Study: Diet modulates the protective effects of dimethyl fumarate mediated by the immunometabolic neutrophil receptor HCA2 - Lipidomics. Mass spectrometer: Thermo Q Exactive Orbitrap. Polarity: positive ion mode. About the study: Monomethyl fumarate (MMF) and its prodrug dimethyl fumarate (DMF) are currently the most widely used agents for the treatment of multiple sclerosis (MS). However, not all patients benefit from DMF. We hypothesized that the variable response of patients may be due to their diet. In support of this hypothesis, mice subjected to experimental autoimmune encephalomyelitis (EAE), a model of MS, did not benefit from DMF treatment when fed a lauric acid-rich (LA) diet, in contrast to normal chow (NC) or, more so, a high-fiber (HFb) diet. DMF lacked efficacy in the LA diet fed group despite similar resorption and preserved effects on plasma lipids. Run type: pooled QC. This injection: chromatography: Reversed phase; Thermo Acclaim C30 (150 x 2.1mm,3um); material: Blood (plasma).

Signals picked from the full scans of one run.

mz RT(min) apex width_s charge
954.5791 12.88 2.6e5 17 -
801.1125 12.88 2.5e5 18 -
856.5800 12.88 2.4e5 22 -
1031.5489 12.88 2.1e5 32 -
964.5652 12.88 2.1e5 30 -
996.4819 12.88 2.1e5 24 -
627.5330 12.88 2.1e5 13 -
780.5891 12.88 1.8e5 26 -
1666.1939 12.92 4.0e6 13 1
1598.7081 12.92 3.1e6 13 1
850.6307 12.92 1.7e6 15 1
799.6063 12.92 1.6e6 15 2
1734.1809 12.92 1.1e6 13 1
1193.4106 12.92 1.0e6 13 2
1632.1980 12.92 8.5e5 10 2
1993.0122 12.92 7.2e5 10 1
1217.9142 12.92 6.9e5 15 2
1610.2281 12.92 6.3e5 11 2
1683.1759 12.92 5.9e5 11 1
844.5900 12.92 5.6e5 16 2
1246.8899 12.92 5.4e5 13 1
1191.3931 12.92 5.0e5 12 2
1596.1838 12.92 4.6e5 20 1
1301.8705 12.92 4.3e5 15 2
1658.1691 12.92 4.2e5 10 -
1641.1876 12.92 3.8e5 12 -
990.7016 12.92 3.7e5 13 -
1267.3776 12.92 3.3e5 13 2
770.5696 12.92 3.2e5 13 -
1225.8906 12.92 2.9e5 19 -
1008.5453 12.92 2.9e5 23 1
872.6137 12.92 2.7e5 18 -
956.5304 12.92 2.7e5 13 -
1408.8667 12.92 2.6e5 17 -
1621.2601 12.98 4.5e6 13 1
826.5709 12.98 3.8e6 22 1
946.5731 12.98 3.6e6 27 1
811.0989 12.98 3.2e6 18 1
895.5759 12.98 2.6e6 21 1
868.5559 12.98 2.5e6 25 1
826.6307 12.98 2.4e6 17 1
1238.3977 12.98 2.0e6 13 2
1215.9321 12.98 1.3e6 13 2
1272.3903 12.98 1.2e6 13 2
751.5251 12.98 9.6e5 19 1
1306.3834 12.98 9.4e5 13 2
788.4980 12.98 8.4e5 18 1
822.1237 12.98 8.0e5 16 1
1249.9237 12.98 7.7e5 11 2
788.7573 12.98 7.3e5 10 -
810.5341 12.98 6.9e5 22 -
1689.2440 12.98 6.6e5 17 1
1284.9202 12.98 6.2e5 9 -
1233.3795 12.98 5.8e5 11 2
1245.9108 12.98 5.7e5 13 -
788.8653 12.98 5.5e5 13 -
1340.3764 12.98 4.9e5 11 2
1028.5737 12.98 4.6e5 27 1
872.5674 12.98 4.6e5 24 1
1279.8960 12.98 4.5e5 14 1
1318.4110 12.98 4.4e5 11 -
1283.9143 12.98 4.2e5 16 -
894.5620 12.98 4.2e5 25 -
1096.5661 12.98 4.0e5 30 1
1247.3942 12.98 3.9e5 16 2
1635.2701 12.98 3.6e5 16 -
1374.3721 12.98 3.5e5 15 2
1133.6181 12.98 3.2e5 18 -
788.0352 12.98 3.1e5 17 3
1126.7638 12.98 2.9e5 19 1
846.6711 12.98 2.4e5 25 -
1006.5316 12.98 2.3e5 27 -
1246.4045 12.98 2.2e5 13 -
992.5613 12.98 2.1e5 28 -
941.5623 12.98 2.1e5 19 -
920.5982 12.98 1.9e5 18 -
1038.5284 12.98 1.8e5 17 -
1014.5616 13.03 1.9e6 27 1
892.6011 13.03 1.8e6 19 1
901.6370 13.03 1.7e6 19 1
936.5439 13.03 5.8e5 28 1
963.5651 13.03 4.5e5 27 -
849.6224 13.03 3.9e5 15 -
947.0730 13.03 3.7e5 19 -
848.6144 13.03 3.4e5 20 -
1151.5384 13.03 3.1e5 32 -
969.6230 13.03 3.1e5 21 1
1155.6023 13.03 2.9e5 25 -
1178.5842 13.03 2.4e5 24 -
1037.6112 13.03 2.3e5 21 -
789.2026 13.03 2.1e5 20 -
980.5612 13.03 1.5e5 23 -
1082.5483 13.07 1.2e6 28 1
1072.5172 13.07 3.0e5 30 -
910.5247 13.07 2.6e5 9 1
879.0845 13.07 2.4e5 21 -
864.6481 13.11 1.7e6 25 1
1004.5300 13.11 4.7e5 30 1
1218.5239 13.11 2.8e5 34 1
1164.5516 13.11 2.2e5 21 1
734.6059 13.11 1.7e5 20 -
1150.5348 13.14 6.1e5 32 -
886.6287 13.14 3.4e5 17 -
1208.4955 13.14 2.0e5 14 1
1074.5180 13.14 1.8e5 11 -
1593.2451 13.14 1.7e5 7 -
939.5462 13.14 1.3e5 16 -
1086.5391 13.14 1.2e5 7 -
775.6024 13.14 1.0e5 27 -
804.6316 13.17 8.9e5 14 1
691.5292 13.17 5.0e5 14 1
742.6104 13.17 3.2e5 32 -
764.6417 13.17 2.9e5 10 1
1504.8865 13.17 2.2e5 12 1
686.5742 13.17 2.1e5 8 -
1140.5057 13.17 2.1e5 32 1
929.7327 13.17 1.9e5 10 1
1189.7901 13.17 1.9e5 7 1
783.6575 13.17 1.4e5 8 -
602.5873 13.17 1.4e5 7 -
1076.5291 13.17 1.2e5 10 -
1167.8116 13.17 1.2e5 8 -
1482.9045 13.19 2.9e5 14 1
884.5762 13.19 2.5e5 22 -
906.5621 13.19 2.0e5 12 -
1499.9319 13.19 1.9e5 12 -
782.6545 13.19 1.6e5 12 -
877.5755 13.19 1.0e5 18 -
1501.9471 13.23 1.6e5 12 1
991.7087 13.23 1.1e5 13 -
880.6281 13.23 1.1e5 10 -
730.5759 13.25 7.1e5 14 1
752.5578 13.25 2.0e5 10 1
663.5713 13.25 1.4e5 14 -
774.5410 13.25 1.3e5 9 -
698.2558 13.28 3.9e6 11 1
807.6357 13.28 2.3e6 15 1
904.6020 13.28 1.4e6 20 1
860.6145 13.28 1.3e6 17 1
778.6187 13.28 1.1e6 13 1
1398.1500 13.28 9.9e5 11 1
778.5770 13.28 5.7e5 13 1
844.6198 13.28 4.2e5 15 1
756.6363 13.28 3.7e5 13 1
738.6243 13.28 3.7e5 13 1
589.5566 13.28 3.3e5 14 1
928.6023 13.28 2.7e5 17 1
921.5925 13.28 2.4e5 17 1
943.6111 13.28 1.8e5 17 1
576.5717 13.28 1.2e5 11 -
822.6365 13.31 1.8e6 19 1
875.6241 13.31 4.3e5 15 1
1424.1664 13.31 2.8e5 11 1
610.4994 13.31 2.7e5 10 -
1040.5804 13.31 2.0e5 38 1
1108.5680 13.31 1.6e5 37 1
800.5582 13.31 1.5e5 14 1
577.4807 13.31 1.4e5 11 -
1011.5990 13.31 1.1e5 17 1
609.5345 13.34 4.2e6 10 -
1197.0863 13.34 2.2e6 10 -
626.5141 13.34 2.2e6 12 1
346.3332 13.34 1.1e6 12 1
678.5281 13.34 8.9e5 12 1
299.2579 13.34 7.0e5 12 1
569.5414 13.34 5.3e5 12 -
604.5791 13.34 4.6e5 12 -
972.5915 13.34 4.0e5 20 1
746.5167 13.34 2.6e5 12 1
588.5578 13.34 2.5e5 12 -
1214.0654 13.34 2.3e5 8 1
668.4993 13.34 2.2e5 10 -
882.4901 13.34 2.1e5 10 1
1196.0788 13.34 1.5e5 10 -
625.5081 13.34 1.4e5 10 -
1193.1371 13.34 1.3e5 8 -
695.5179 13.34 1.2e5 10 1
1272.9867 13.34 1.1e5 13 1
977.5278 13.34 1.0e5 10 -
962.5596 13.34 1.0e5 18 -
746.5709 13.38 6.6e5 14 1
768.5531 13.38 1.8e5 14 1
608.5285 13.38 1.4e5 10 -
790.5351 13.38 1.4e5 14 1
798.6384 13.41 1.0e6 21 1
841.6518 13.41 7.3e5 44 1
780.6286 13.41 2.7e5 26 -
890.6660 13.41 2.1e5 18 1
605.5524 13.41 2.1e5 14 1
837.6834 13.41 1.6e5 15 -
760.6215 13.41 1.0e5 26 1
1470.9084 13.45 2.2e5 10 1
857.6399 13.45 1.5e5 15 1
807.5760 13.45 1.3e5 63 -
641.5885 13.47 4.3e5 12 1
862.5931 13.47 1.5e5 18 1
1492.8896 13.47 1.5e5 10 1
1487.9338 13.47 1.1e5 10 1
830.6500 13.51 1.4e6 12 1
824.6533 13.51 1.1e6 25 1
808.6702 13.51 2.9e5 12 1
790.6563 13.51 2.6e5 10 1
628.6048 13.51 1.9e5 12 1
1141.0135 13.51 1.5e5 8 1
818.2273 13.53 2.1e5 10 1
696.5586 13.53 1.1e5 10 1
553.4610 13.56 6.3e5 11 1
548.5057 13.56 4.3e5 11 1
569.4352 13.56 3.6e5 11 1
475.4160 13.56 1.7e5 11 1
850.6704 13.59 3.4e5 22 1
872.6554 13.59 3.0e5 18 1
765.5632 13.61 9.4e5 11 1
667.5284 13.61 2.1e5 28 1
565.5685 13.66 1.7e6 12 1
587.5504 13.66 1.4e6 12 1
310.3111 13.66 1.2e5 12 1
886.5961 13.69 2.4e5 17 1
908.5786 13.69 1.9e5 15 1
864.6137 13.69 1.9e5 15 1
665.5891 13.72 4.9e5 15 1
881.6407 13.72 2.3e5 13 1
810.6384 13.72 1.7e5 19 -
852.6466 13.72 1.4e5 17 1
826.6327 13.75 5.0e5 19 1
831.6969 13.78 5.4e5 16 1
639.5731 13.78 1.9e5 14 1
853.6842 13.78 1.1e5 14 1
846.6395 13.81 1.1e6 19 1
860.5802 13.81 3.5e5 12 1
882.5623 13.81 2.6e5 14 1
805.6394 13.81 1.6e5 12 1
821.6531 13.84 1.4e6 17 1
889.6419 13.84 3.0e5 17 1
855.6252 13.84 3.0e5 14 1
1582.8622 13.84 2.5e5 13 1
868.6221 13.84 1.8e5 17 1
957.6296 13.84 1.2e5 18 1
1470.9103 13.87 3.1e6 11 1
1492.8913 13.87 1.9e6 11 1
1487.9370 13.87 1.4e6 11 1
866.6698 13.87 6.6e5 14 1
1514.8728 13.87 5.1e5 11 1
768.9316 13.87 4.7e5 11 2
1572.8315 13.87 1.2e5 11 1
964.7331 13.87 1.1e5 11 1
393.2979 13.87 1.1e5 75 -
682.6367 13.90 2.7e5 10 1
844.6901 13.90 2.2e5 11 1
814.6923 13.90 1.3e5 12 -
1452.8978 13.90 1.0e5 11 1
835.6680 13.92 1.0e5 30 1
667.5299 14.02 8.8e5 11 1
780.5940 14.02 3.2e5 12 1
805.6826 14.02 2.4e5 14 1
591.5732 14.02 2.2e5 15 1
693.5456 14.02 2.2e5 11 1
533.4582 14.02 2.2e5 11 1
662.5747 14.02 1.9e5 11 1
555.4407 14.02 1.2e5 11 1
776.6196 14.05 4.6e5 23 1
829.6849 14.05 1.9e5 15 1
874.6707 14.08 3.1e5 23 -
818.6756 14.10 1.1e5 9 1
656.6214 14.13 1.7e5 10 1
506.5307 14.15 2.2e5 12 1
875.6740 14.15 1.8e5 24 -
773.6552 14.22 1.6e6 25 1
804.5906 14.22 6.7e5 16 1
864.6487 14.22 4.6e5 19 1
795.6372 14.22 3.7e5 25 1
809.6780 14.22 2.4e5 17 1
848.5571 14.22 1.4e5 13 1
799.6391 14.22 1.4e5 16 -
1295.3669 14.22 1.3e5 11 1
1294.3646 14.22 1.0e5 10 -
840.6477 14.25 2.2e6 23 1
824.6152 14.25 7.4e5 17 1
862.6307 14.25 3.1e5 17 1
892.6014 14.25 2.7e5 19 1
952.5625 14.25 1.9e5 13 -
1020.5506 14.25 1.9e5 10 1
685.4368 14.25 1.8e5 73 1
826.6909 14.25 1.3e5 16 1
960.5900 14.25 1.2e5 15 1
858.5602 14.25 1.1e5 12 1
931.6182 14.25 1.0e5 14 1
642.5895 14.28 6.1e5 17 -
862.5919 14.28 4.2e5 13 1
857.6369 14.28 3.5e5 19 1
815.2148 14.28 3.2e5 11 1
870.6342 14.28 2.6e5 17 -
833.3241 14.28 2.6e5 8 1
800.1839 14.28 2.4e5 8 1
799.1831 14.28 2.2e5 11 -
833.1761 14.28 2.0e5 6 -
355.0694 14.28 1.5e5 10 -
577.1260 14.28 1.5e5 8 1
316.1887 14.28 1.1e5 68 -
818.6459 14.31 5.4e5 15 1
840.6101 14.31 4.6e5 13 1
884.5747 14.31 4.1e5 11 1
832.1757 14.31 2.3e5 8 -
848.6515 14.33 2.1e6 17 1
866.6624 14.33 1.3e6 17 1
874.2637 14.33 4.6e5 10 -
875.2637 14.33 4.2e5 10 1
666.6386 14.33 3.8e5 12 1
873.2663 14.33 2.6e5 8 -
825.6887 14.33 2.0e5 16 -
778.6547 14.33 1.5e5 10 -
876.6821 14.33 1.4e5 23 -
930.6184 14.33 1.2e5 14 -
641.5862 14.36 1.2e6 17 -
828.6919 14.36 3.6e5 12 1
831.6949 14.36 1.4e5 21 -
643.5943 14.38 1.9e5 18 -
1614.3927 14.38 1.6e5 12 1
900.6832 14.38 1.5e5 16 1
680.4803 14.38 1.1e5 22 -
572.5534 14.38 1.1e5 16 -
548.5473 14.41 2.2e6 10 1
548.5385 14.41 1.4e6 10 1
535.4714 14.41 1.1e6 12 1
782.6041 14.41 9.7e5 10 1
548.4465 14.41 8.6e5 10 1
1099.9017 14.41 5.8e5 14 1
685.5499 14.41 5.1e5 51 1
690.5072 14.41 3.8e5 63 1
401.3402 14.41 3.8e5 10 1
548.5722 14.41 3.4e5 12 -
712.4871 14.41 3.3e5 28 1
576.5351 14.41 3.2e5 18 1
826.5685 14.41 2.7e5 9 -
844.6176 14.41 2.6e5 13 1
389.9723 14.41 1.8e5 12 -
444.9298 14.41 1.6e5 76 -
888.6447 14.41 1.4e5 23 -
871.6373 14.41 1.4e5 23 -
430.9142 14.41 1.3e5 83 -
436.3782 14.41 1.3e5 10 -
619.5394 14.41 1.3e5 10 -
406.3284 14.41 1.3e5 18 -
759.2220 14.41 1.2e5 19 -
634.8745 14.41 1.2e5 22 -
457.9605 14.41 1.2e5 16 -
684.2027 14.41 1.1e5 27 -
548.1637 14.41 1.1e5 12 -
566.8894 14.41 1.0e5 47 -
748.6210 14.45 1.3e6 25 -
822.6344 14.45 1.3e6 17 1
479.4087 14.45 8.3e5 10 1
663.4525 14.45 8.1e5 22 1
492.4408 14.45 7.1e5 12 1
359.3298 14.45 2.4e5 10 -
734.4688 14.45 2.0e5 24 -
604.5645 14.45 1.8e5 14 -
607.3898 14.45 1.7e5 19 -
529.4596 14.45 1.5e5 14 -
591.5317 14.45 1.4e5 10 -
512.9155 14.45 1.4e5 18 -
530.4647 14.45 1.3e5 12 -
589.5311 14.45 1.3e5 16 -
633.5809 14.45 1.3e5 14 -
580.9035 14.45 1.3e5 35 -
498.9015 14.45 1.1e5 36 -
773.6243 14.45 1.0e5 32 -
525.9482 14.45 1.0e5 14 -
591.4942 14.49 1.2e6 11 1
792.6312 14.49 3.9e5 14 1
770.6027 14.49 1.6e5 36 -
756.5895 14.49 1.4e5 11 -
1122.9663 14.49 1.3e5 9 -
590.5247 14.49 1.1e5 16 -
821.6500 14.52 9.9e5 18 -
1484.9201 14.52 4.5e5 8 1
986.7205 14.52 3.6e5 10 1
730.5740 14.52 3.6e5 12 1
640.6234 14.52 3.5e5 9 1
1506.9012 14.52 2.7e5 8 1
1501.9468 14.52 2.3e5 7 -
957.6260 14.52 1.5e5 12 1
612.5559 14.55 7.3e5 10 1
577.5180 14.55 6.5e5 10 1
749.6245 14.55 5.8e5 25 1
1147.9812 14.55 3.2e5 10 1
889.6392 14.55 3.1e5 19 1
617.5112 14.57 3.7e6 10 1
617.5860 14.57 5.5e5 15 1
994.7163 14.57 1.1e5 11 1
828.5883 14.60 2.3e5 13 1
838.5925 14.60 2.0e5 13 1
564.4979 14.60 2.0e5 11 1
665.5864 14.60 1.8e5 11 1
833.6392 14.60 1.2e5 13 1
972.7331 14.60 1.2e5 11 1
638.5714 14.62 1.3e6 11 1
806.6052 14.62 1.2e6 11 1
603.5344 14.62 9.5e5 11 1
816.6085 14.62 2.4e5 11 1
